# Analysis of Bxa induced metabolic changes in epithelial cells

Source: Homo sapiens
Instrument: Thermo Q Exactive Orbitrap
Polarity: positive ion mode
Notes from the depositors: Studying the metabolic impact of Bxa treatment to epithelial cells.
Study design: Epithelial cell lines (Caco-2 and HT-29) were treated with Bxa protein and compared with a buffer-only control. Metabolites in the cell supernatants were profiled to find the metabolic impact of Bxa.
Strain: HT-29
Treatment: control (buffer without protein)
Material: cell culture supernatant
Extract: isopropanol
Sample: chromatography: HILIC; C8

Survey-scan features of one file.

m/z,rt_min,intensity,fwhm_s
781.620,7.16,3.3e4,4
359.039,7.16,1.9e4,2
433.043,7.17,1.9e5,3
329.997,7.17,1.8e5,5
262.010,7.17,1.2e5,4
759.638,7.17,1.1e5,4
102.055,7.17,8.0e4,3
604.076,7.17,7.2e4,3
151.058,7.17,5.1e4,4
501.031,7.17,4.9e4,3
87.026,7.17,4.1e4,3
707.122,7.17,3.5e4,2
530.072,7.17,2.0e4,2
775.109,7.17,2.0e4,3
148.043,7.17,1.9e4,4
536.089,7.17,6.9e4,3
757.622,7.17,4.2e4,3
672.063,7.17,2.0e4,3
151.055,7.17,2.0e4,4
358.208,7.18,2.1e4,4
586.120,7.19,3.2e4,5
518.132,7.19,1.9e4,5
347.099,7.19,1.1e5,6
415.087,7.19,6.0e4,3
568.163,7.20,3.0e4,4
133.099,7.21,4.0e4,5
80.049,7.21,3.8e4,4
483.074,7.21,3.2e4,6
636.151,7.21,2.4e4,4
329.143,7.23,1.7e5,5
753.588,7.23,8.2e4,4
156.077,7.23,6.9e4,4
751.573,7.23,3.1e4,4
705.591,7.24,1.1e5,3
74.096,7.24,5.1e4,2
550.207,7.24,4.0e4,5
170.092,7.24,1.9e4,2
729.591,7.25,1.4e5,4
177.069,7.25,4.2e4,10
618.194,7.25,2.8e4,4
152.071,7.26,1.5e5,2
199.044,7.26,5.3e4,3
177.062,7.26,3.3e4,3
221.026,7.26,8.1e4,3
244.053,7.26,7.6e4,9
465.118,7.26,6.3e4,6
490.132,7.26,4.7e4,4
717.591,7.27,7.4e4,3
472.121,7.27,3.7e4,5
289.013,7.27,3.1e4,3
114.066,7.27,2.3e4,4
442.090,7.27,2.1e4,3
166.086,7.28,2.0e5,6
192.159,7.28,2.1e4,4
146.092,7.28,6.9e4,3
144.065,7.28,5.2e4,3
158.118,7.28,2.8e4,8
196.170,7.29,1.9e5,4
161.092,7.29,7.2e4,3
78.175,7.29,4.8e4,3
171.185,7.29,2.4e4,6
330.301,7.29,2.0e4,6
78.286,7.29,2.0e4,3
316.321,7.29,8.4e4,5
144.982,7.29,6.3e4,5
78.176,7.29,3.4e4,3
134.060,7.29,3.3e4,3
146.980,7.29,2.7e4,5
739.573,7.29,2.5e4,3
124.087,7.29,1.9e4,6
726.059,7.30,9.9e4,1
102.128,7.30,8.8e4,4
759.551,7.30,4.1e4,2
533.105,7.30,3.5e4,5
482.219,7.30,3.3e4,1
80.617,7.30,2.4e4,3
725.051,7.30,2.2e4,1
397.130,7.30,1.2e5,2
448.016,7.30,1.1e5,4
516.003,7.30,1.1e5,4
183.074,7.30,7.8e4,3
651.978,7.30,4.3e4,4
601.093,7.30,3.4e4,2
791.529,7.30,3.0e4,4
527.350,7.30,2.9e4,2
100.112,7.30,2.2e4,5
701.560,7.31,1.7e5,3
380.029,7.31,8.1e4,5
583.991,7.31,5.5e4,5
118.086,7.31,4.7e4,6
165.113,7.31,3.8e4,5
262.180,7.31,2.6e4,5
787.953,7.31,2.5e4,2
719.966,7.31,2.4e4,4
74.096,7.32,1.3e5,4
102.128,7.32,9.3e4,2
181.108,7.32,4.8e4,3
689.560,7.32,4.7e4,2
402.234,7.32,3.2e4,2
407.189,7.32,2.6e4,2
